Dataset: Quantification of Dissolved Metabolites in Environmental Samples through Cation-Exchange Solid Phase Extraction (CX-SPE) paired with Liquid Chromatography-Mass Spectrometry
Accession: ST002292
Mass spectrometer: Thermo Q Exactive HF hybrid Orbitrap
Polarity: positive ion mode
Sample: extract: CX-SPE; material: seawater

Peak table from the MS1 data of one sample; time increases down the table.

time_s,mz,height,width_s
823,419.982,1.4e4,20
824,292.876,4.9e4,86
824,318.901,3.6e4,97
824,186.912,3.0e4,84
824,332.869,2.1e4,71
824,317.997,1.9e4,83
824,120.941,1.8e4,108
824,380.900,1.7e4,86
824,356.856,1.5e4,46
824,167.107,1.5e4,72
825,226.905,3.1e4,83
825,130.958,2.1e4,107
825,313.996,1.8e4,57
825,294.874,1.6e4,82
825,540.211,1.5e4,66
825,164.107,1.4e4,114
826,268.893,1.9e4,86
826,246.965,1.4e4,17
828,305.048,1.4e4,17
828,170.097,1.4e4,71
829,380.875,2.6e4,63
830,92.071,3.1e4,405
831,250.178,1.3e4,17
832,329.280,1.5e4,45
836,113.108,9.0e4,4
836,156.991,8.5e4,7
836,102.067,8.0e4,4
836,99.092,4.9e4,7
836,114.103,4.3e4,5
836,144.113,3.3e4,37
836,250.025,2.3e4,32
836,139.098,1.7e4,19
836,99.067,1.7e4,9
836,137.082,1.6e4,47
836,141.102,1.6e4,14
836,185.140,1.5e4,8
836,130.134,1.5e4,10
836,181.011,1.4e4,16
838,135.102,1.4e4,32
840,140.986,8.0e4,58
841,102.034,1.4e4,25
842,208.939,1.3e4,41
843,126.970,2.9e4,52
844,296.918,3.1e4,104
844,115.051,1.4e4,107
845,254.980,1.5e4,45
846,164.930,1.6e4,72
847,250.892,4.1e4,100
847,202.934,3.1e4,90
847,304.900,1.6e4,110
848,202.922,3.5e4,108
848,244.933,1.5e4,33
849,384.221,1.6e4,48
849,398.840,1.3e4,18
850,105.045,5.2e4,14
850,322.910,2.6e4,112
850,422.869,2.6e4,47
850,167.997,1.5e4,15
850,360.868,1.4e4,24
852,722.510,1.3e4,22
853,181.012,1.3e4,4
855,126.078,2.1e4,37
855,480.035,1.9e4,16
855,352.929,1.3e4,14
856,308.939,8.4e4,15
856,458.053,4.4e4,14
856,374.912,3.3e4,14
856,286.957,3.0e4,16
856,284.921,2.3e4,11
856,326.905,2.1e4,12
856,364.935,2.0e4,14
856,324.914,1.6e4,10
856,141.102,1.5e4,39
856,150.091,1.4e4,6
856,414.904,1.3e4,10
857,262.939,2.7e4,12
858,105.045,5.3e4,4
858,304.923,3.4e4,13
859,470.941,4.5e4,10
859,366.914,4.3e4,17
859,388.896,3.3e4,15
859,309.974,3.1e4,12
862,194.988,1.8e4,15
867,358.942,1.5e4,9
872,120.056,4.3e4,16
872,262.913,3.6e4,15
872,144.081,2.4e4,21
872,120.081,2.0e4,17
872,86.097,1.7e4,69
872,134.097,1.5e4,30
872,106.066,1.4e4,17
873,112.062,7.2e4,13
873,196.941,6.6e4,16
873,96.056,5.5e4,17
873,105.045,5.3e4,17
873,107.061,3.2e4,18
873,126.078,1.9e4,26
873,108.045,1.9e4,27
873,70.041,1.6e4,24
874,134.967,6.6e4,16
874,346.054,3.4e4,16
874,302.905,2.5e4,14
874,97.051,1.9e4,18
874,268.926,1.7e4,10
874,152.047,1.4e4,48
875,290.908,1.7e4,8
875,85.051,1.4e4,21
877,368.037,2.1e4,13
877,466.004,1.4e4,7
878,276.898,6.6e4,14
878,376.008,3.4e4,23
878,396.847,2.4e4,10
878,181.170,1.5e4,60
879,298.880,5.5e4,15
879,338.872,2.3e4,17
879,209.154,1.8e4,111
879,172.922,1.8e4,16
879,262.872,1.6e4,12
879,135.102,1.5e4,71
879,376.849,1.5e4,16
880,105.074,1.5e4,76
881,105.045,5.3e4,10
881,360.867,1.8e4,24
881,447.347,1.6e4,50
882,270.885,7.6e4,18
882,310.877,3.5e4,22
882,222.879,2.5e4,21
882,495.958,2.0e4,13
882,418.829,1.6e4,12
882,420.878,1.6e4,18
882,308.848,1.4e4,7
882,286.859,1.4e4,24
883,322.826,2.8e4,14
883,139.050,2.4e4,178
883,466.991,1.5e4,28
883,362.847,1.4e4,10
883,412.817,1.4e4,8
883,244.906,1.4e4,21
883,229.118,1.4e4,26
884,342.901,1.5e4,10
884,442.860,1.5e4,15
884,393.291,1.4e4,30
884,369.101,1.4e4,16
885,286.866,2.2e4,29
885,615.907,1.4e4,8
885,141.066,1.3e4,25
886,166.916,4.3e4,18
886,184.949,3.5e4,12
886,448.784,2.1e4,9
886,304.899,2.0e4,14
886,133.064,1.6e4,58
886,256.264,1.4e4,60
886,207.109,3.3e4,12
886,313.996,1.9e4,39
886,482.797,1.5e4,6
887,492.324,1.9e4,35
887,101.035,1.4e4,13
887,227.193,1.3e4,33
888,580.764,2.7e4,17
888,644.718,2.5e4,19
888,218.975,1.8e4,19
889,126.078,2.1e4,207
889,100.040,1.7e4,277
889,190.108,1.7e4,108
889,257.128,1.7e4,15
889,73.065,1.6e4,13
889,397.974,1.4e4,57
889,210.113,1.4e4,9
890,105.045,5.4e4,16
890,217.107,1.6e4,362
890,259.928,1.6e4,11
891,133.028,9.4e4,11
891,240.906,8.3e4,16
891,264.884,7.4e4,20
891,217.077,6.5e4,9
891,398.812,6.4e4,17
891,158.913,5.8e4,27
891,372.926,5.2e4,11
891,257.092,5.2e4,11
891,612.825,4.8e4,13
891,487.921,3.5e4,11
891,292.014,3.2e4,15
891,235.951,2.7e4,11
891,367.971,2.3e4,11
891,312.041,2.3e4,18
891,216.079,2.0e4,10
891,451.994,1.9e4,14
891,111.081,1.6e4,47
891,482.965,1.6e4,10
891,356.839,1.6e4,11
891,264.892,1.5e4,24
891,103.095,1.5e4,48
891,128.071,1.4e4,19
891,251.985,1.4e4,12
891,198.185,1.4e4,33
891,717.908,1.4e4,4
891,108.081,1.3e4,38
892,194.085,8.5e4,19
892,377.882,7.9e4,13
892,340.865,7.8e4,23
892,252.977,6.0e4,13
892,252.138,5.4e4,16
892,497.831,5.2e4,14
892,492.876,5.1e4,11
892,384.832,4.8e4,17
892,607.870,3.9e4,11
892,732.774,3.0e4,12
892,290.072,2.8e4,11
892,602.914,2.7e4,10
892,722.864,2.5e4,9
892,248.022,2.2e4,11
892,356.022,2.0e4,38
892,575.808,1.8e4,10
892,273.147,1.7e4,25
892,319.107,1.6e4,16
892,533.350,1.6e4,11
892,638.709,1.6e4,13
892,447.347,1.5e4,8
892,384.221,1.4e4,13
893,727.819,2.3e4,11
893,179.010,2.1e4,15
893,455.860,1.8e4,13
893,695.758,1.7e4,10
893,360.855,1.5e4,10
893,722.509,1.4e4,23
893,304.248,1.4e4,19
894,158.081,1.4e4,47
895,617.781,4.6e4,14
895,518.761,3.5e4,14
895,504.782,1.9e4,20
895,349.118,1.8e4,7
895,260.001,1.7e4,16
895,489.950,1.5e4,17
895,355.030,1.4e4,35
895,183.102,1.4e4,11
896,593.925,5.4e4,20
896,622.736,4.9e4,17
896,296.045,4.7e4,17
896,742.686,2.9e4,14
896,227.176,2.5e4,103
896,591.403,2.2e4,23
896,420.793,2.1e4,22
896,700.713,2.0e4,12
896,352.260,1.6e4,65
896,624.732,1.6e4,13
896,280.859,1.5e4,17
897,473.976,9.6e4,25
897,460.815,5.8e4,18
897,524.769,5.6e4,23
897,737.729,2.4e4,12
897,713.874,2.2e4,18
897,764.667,1.8e4,12
897,540.742,1.4e4,13
897,105.070,1.3e4,13
898,144.934,3.5e4,33
898,406.815,1.8e4,21
898,466.990,1.5e4,28
898,164.107,1.4e4,75
899,546.751,2.0e4,26
899,98.985,1.4e4,162
899,139.075,1.4e4,317
900,426.801,4.0e4,16
901,300.844,3.9e4,37
901,229.199,1.7e4,81
901,239.923,1.5e4,83
901,214.180,1.3e4,26
903,448.783,2.2e4,16
903,362.847,1.4e4,23
904,322.826,2.8e4,23
904,308.848,1.5e4,18
905,180.895,7.5e4,61
905,346.844,3.9e4,25
905,495.958,2.2e4,21
905,115.095,1.5e4,152
905,384.222,1.4e4,9
906,412.816,2.4e4,24
906,134.071,1.6e4,76
906,180.102,1.6e4,150
906,238.889,1.4e4,27
907,342.900,1.6e4,64
908,222.879,3.0e4,47
909,498.855,1.5e4,38
909,90.055,1.4e4,44
910,244.906,1.6e4,73
911,376.849,2.2e4,64
911,198.124,1.9e4,87
911,397.990,1.6e4,45
912,376.008,3.8e4,33
912,220.887,3.6e4,56
912,262.872,1.9e4,64
912,520.837,1.7e4,220
913,205.947,1.6e4,59
914,161.129,1.4e4,28
915,245.079,2.1e4,86
916,273.146,1.4e4,30
918,206.909,1.4e4,42
919,542.819,1.6e4,30
919,369.101,1.4e4,14
919,722.511,1.4e4,8
920,294.952,4.6e4,389
920,360.868,2.3e4,48
922,104.107,4.6e4,98
922,105.045,4.5e4,21
922,415.212,1.4e4,72
924,420.877,2.0e4,105
925,193.095,2.7e4,113
930,78.956,4.0e4,392
930,97.051,3.0e4,18
930,135.067,1.8e4,110
930,137.071,1.8e4,269
930,98.097,1.7e4,27
930,84.081,1.7e4,35
930,133.064,1.5e4,106
930,147.055,1.4e4,64
930,304.249,1.4e4,53
930,103.095,1.3e4,112
931,112.062,9.3e4,10
931,96.056,8.0e4,17
931,120.056,5.1e4,8
931,107.061,3.9e4,17
931,123.056,3.5e4,20
931,120.081,2.3e4,20
931,70.041,2.3e4,23
931,134.097,1.8e4,26
931,86.097,1.3e4,43
932,105.045,4.8e4,14
932,328.843,1.7e4,43
932,401.887,1.4e4,19
935,168.113,1.5e4,90
935,114.055,1.3e4,29
937,405.200,4.2e4,72
937,209.013,2.1e4,63
937,452.322,1.7e4,83
939,140.107,1.4e4,17
939,183.102,1.4e4,83
941,194.997,2.0e4,65
941,406.204,1.5e4,13
941,156.102,1.4e4,36
942,464.842,1.4e4,55
942,141.091,1.4e4,19
943,165.991,1.4e4,60
944,178.986,3.6e4,58
944,167.093,1.3e4,15
948,105.045,4.2e4,6
948,180.982,1.6e4,72
949,230.917,4.0e4,65
949,313.997,1.5e4,36
949,86.072,1.4e4,40
950,207.018,5.1e4,63
950,208.934,3.4e4,70
950,186.953,1.9e4,67
950,141.102,1.4e4,101
951,193.002,4.8e4,71
951,200.968,2.0e4,89
951,102.034,1.7e4,87
951,232.912,1.4e4,40
953,214.984,2.7e4,69
953,164.971,1.8e4,69
954,191.018,1.3e4,10
955,352.260,1.4e4,55
957,115.964,4.1e4,4
957,158.986,3.5e4,13
957,130.098,2.5e4,13
957,140.118,2.0e4,80
957,145.097,1.4e4,35
960,105.045,4.7e4,15
960,292.036,1.8e4,89
960,169.002,1.4e4,52
960,210.930,1.4e4,72
961,222.950,1.6e4,51
963,139.988,6.6e4,80
963,141.983,2.4e4,81
966,432.238,1.4e4,26
974,264.846,1.5e4,23
976,105.045,4.1e4,7
976,184.889,4.0e4,23
978,162.907,2.0e4,24
978,224.882,1.9e4,25
983,105.045,4.0e4,6
985,181.170,1.4e4,188
988,304.176,1.5e4,133
989,250.025,2.4e4,67
989,232.998,1.5e4,42
989,239.149,1.4e4,232
990,126.970,3.2e4,74
991,105.045,4.2e4,10
991,254.980,1.6e4,34
1002,164.107,1.5e4,328
1002,98.097,1.4e4,41
1003,105.045,4.4e4,10
1009,176.139,1.8e4,385
1009,209.154,1.5e4,254
1010,105.045,4.0e4,7
1010,464.842,1.4e4,184
1011,422.869,4.1e4,255
1011,371.197,1.4e4,79
1011,108.081,1.4e4,150
1012,212.075,4.3e4,51
1012,180.109,2.5e4,168
1014,133.097,4.7e4,44
